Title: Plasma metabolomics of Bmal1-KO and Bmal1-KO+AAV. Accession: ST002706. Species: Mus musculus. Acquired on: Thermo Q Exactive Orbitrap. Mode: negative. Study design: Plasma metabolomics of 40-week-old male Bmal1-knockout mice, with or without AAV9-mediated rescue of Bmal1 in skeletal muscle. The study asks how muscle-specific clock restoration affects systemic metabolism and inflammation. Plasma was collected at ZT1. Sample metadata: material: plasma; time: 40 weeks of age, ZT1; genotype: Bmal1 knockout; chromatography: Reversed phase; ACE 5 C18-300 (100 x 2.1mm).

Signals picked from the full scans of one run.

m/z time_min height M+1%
119.035 1.22 6.1e6 5
103.003 1.23 1.5e6 3
147.030 1.24 1.4e6 6
155.009 1.26 4.9e6 6
146.983 1.26 2.8e6 4
111.020 1.26 2.3e6 4
245.041 1.27 1.4e6 13
203.103 1.27 7.3e6 9
286.104 1.27 8.9e5 -
229.082 1.28 1.3e6 12
187.041 1.28 9.0e6 -
186.045 1.28 2.2e6 -
175.024 1.28 1.7e6 11
228.048 1.28 1.2e6 -
116.035 1.28 1.0e7 5
146.082 1.28 2.0e6 4
89.024 1.29 6.8e8 3
217.011 1.29 3.7e6 -
269.087 1.30 3.0e6 11
201.038 1.31 1.7e7 -
88.936 1.31 1.2e6 -
89.111 1.31 1.2e6 -
87.008 1.32 2.6e6 -
96.959 1.32 8.6e5 -
202.041 1.32 1.3e6 23
131.046 1.34 1.4e6 -
224.023 1.34 1.0e6 -
217.046 1.35 1.1e6 9
146.046 1.35 9.6e5 6
101.024 1.36 3.4e6 -
278.124 1.36 1.4e6 13
145.014 1.36 1.5e7 6
257.027 1.36 1.1e6 8
164.986 1.38 1.6e6 -
174.040 1.40 6.0e6 7
187.108 1.41 1.1e6 10
254.981 1.41 1.5e7 7
146.028 1.42 1.1e6 -
187.072 1.43 2.9e6 8
157.011 1.43 2.8e6 -
145.025 1.46 1.1e6 -
161.020 1.48 1.3e6 4
249.054 1.48 9.8e5 11
201.051 1.48 1.0e7 7
171.041 1.49 3.2e7 6
229.082 1.49 2.6e6 10
127.051 1.49 1.9e6 5
160.025 1.49 1.4e6 6
215.032 1.50 1.5e6 -
239.028 1.50 1.1e6 9
148.044 1.51 3.4e7 5
111.020 1.51 1.1e7 5
180.033 1.51 1.2e6 7
281.054 1.51 3.9e6 10
260.057 1.51 1.5e6 9
216.031 1.52 2.9e6 -
133.050 1.52 1.1e6 6
245.077 1.52 1.5e6 11
145.014 1.53 5.1e6 6
175.072 1.53 3.8e6 7
347.120 1.55 1.4e6 13
173.056 1.56 3.5e7 6
285.070 1.56 8.5e5 11
215.032 1.57 4.5e6 -
179.056 1.57 2.1e6 6
269.088 1.57 1.9e6 10
92.927 1.57 1.9e6 -
217.029 1.57 1.5e6 -
94.925 1.57 1.3e6 -
102.956 1.57 1.1e6 -
231.015 1.57 1.1e6 6
241.044 1.58 9.9e5 8
243.062 1.59 1.1e7 10
147.030 1.66 2.9e6 6
133.050 1.69 3.7e6 5
183.041 1.69 9.0e5 -
146.046 1.74 4.1e6 5
173.056 1.74 3.7e6 7
288.083 1.74 1.2e6 12
242.078 1.74 3.3e6 10
129.019 1.77 2.3e6 5
346.055 1.77 9.0e5 12
259.056 1.81 1.4e6 -
113.024 1.81 2.2e6 5
131.035 1.81 1.9e6 6
116.035 1.83 2.3e7 4
184.022 1.83 1.7e6 5
255.059 1.83 1.3e6 8
213.051 1.86 9.6e5 8
231.062 1.87 9.9e5 9
160.061 1.89 1.7e6 7
196.022 1.94 1.4e6 7
128.035 1.95 2.5e7 6
253.092 1.95 1.1e6 14
318.045 1.96 9.3e5 12
235.008 1.97 1.6e6 -
168.018 1.98 1.3e6 -
167.021 1.98 1.1e8 5
335.049 1.98 3.0e7 12
357.030 1.98 5.6e6 13
116.035 2.00 1.1e7 4
184.022 2.02 9.5e5 -
231.062 2.02 8.7e5 -
166.051 2.03 1.0e6 -
191.019 2.04 1.1e7 7
201.051 2.04 7.3e6 7
151.007 2.08 4.8e6 4
229.046 2.08 2.4e6 9
130.051 2.10 1.7e6 5
176.002 2.12 2.6e6 5
187.072 2.14 1.7e6 8
115.003 2.20 4.3e6 4
229.046 2.23 4.9e6 9
251.028 2.23 8.5e5 9
185.056 2.24 1.0e6 8
171.027 2.27 6.9e6 6
229.069 2.27 6.2e6 9
215.073 2.27 8.9e5 11
103.040 2.28 9.4e7 4
231.045 2.28 8.9e5 -
389.186 2.30 9.8e5 -
130.087 2.31 9.4e6 6
198.074 2.33 2.4e6 7
188.056 2.36 1.3e6 8
130.051 2.39 5.8e6 5
147.030 2.41 8.9e5 6
121.044 2.42 1.2e7 4
229.069 2.42 2.8e6 9
103.040 2.42 5.0e7 4
243.048 2.44 1.3e6 9
117.019 2.45 3.2e7 5
257.027 2.46 1.4e6 9
73.029 2.48 1.3e6 -
229.069 2.51 3.5e6 10
311.085 2.53 1.1e6 12
190.017 2.57 1.1e6 -
130.087 2.58 1.2e7 -
185.056 2.59 1.6e8 7
371.120 2.59 1.6e7 16
88.988 2.59 4.1e6 -
393.102 2.59 3.8e6 16
141.067 2.59 3.7e6 -
253.044 2.59 5.4e6 9
173.009 2.63 8.0e6 7
129.019 2.63 3.2e6 5
219.989 2.64 1.2e6 4
198.074 2.67 2.9e6 8
189.040 2.69 7.4e6 8
188.002 2.80 6.3e6 6
243.062 3.04 1.0e7 10
289.067 3.04 3.9e6 11
279.038 3.04 1.2e6 10
333.093 3.04 1.1e6 14
285.061 3.13 2.6e6 14
161.045 3.20 1.6e6 7
115.040 3.23 4.1e6 6
199.024 3.53 9.4e5 10
248.053 3.54 4.0e6 -
389.142 3.54 1.1e6 16
383.122 3.55 9.0e6 21
180.066 3.55 6.9e7 10
186.086 3.55 4.3e6 -
361.140 3.55 9.7e5 21
399.095 3.57 9.2e5 -
253.082 3.73 9.6e5 12
283.093 3.88 1.2e6 14
117.055 4.36 1.7e6 6
144.066 4.57 2.5e6 6
174.956 4.76 1.0e6 -
227.067 4.79 2.4e6 10
273.072 4.79 2.3e6 11
131.035 5.02 9.3e5 5
117.055 5.25 4.2e6 6
182.045 5.86 2.5e6 9
117.055 5.94 1.1e6 -
253.082 6.03 9.7e5 11
197.056 6.09 1.2e6 8
117.055 6.18 1.8e7 5
185.043 6.18 2.1e6 6
257.100 6.18 1.4e6 11
328.044 6.21 1.4e6 11
176.038 6.22 1.9e6 7
201.033 6.28 8.6e5 7
131.035 6.28 2.7e6 5
277.086 6.29 1.1e6 11
232.059 6.30 1.1e7 11
683.265 6.30 1.1e6 41
170.091 6.31 6.7e6 3
164.071 6.31 9.1e7 10
351.132 6.31 1.7e6 21
147.045 6.31 1.3e6 11
88.987 6.31 1.5e6 -
265.119 6.33 9.0e5 15
347.098 6.38 3.9e6 16
207.077 6.54 1.0e6 11
287.034 6.66 8.9e5 11
287.088 6.68 5.7e6 13
277.059 6.68 1.3e6 13
241.083 6.69 4.5e6 11
286.090 6.69 1.8e6 -
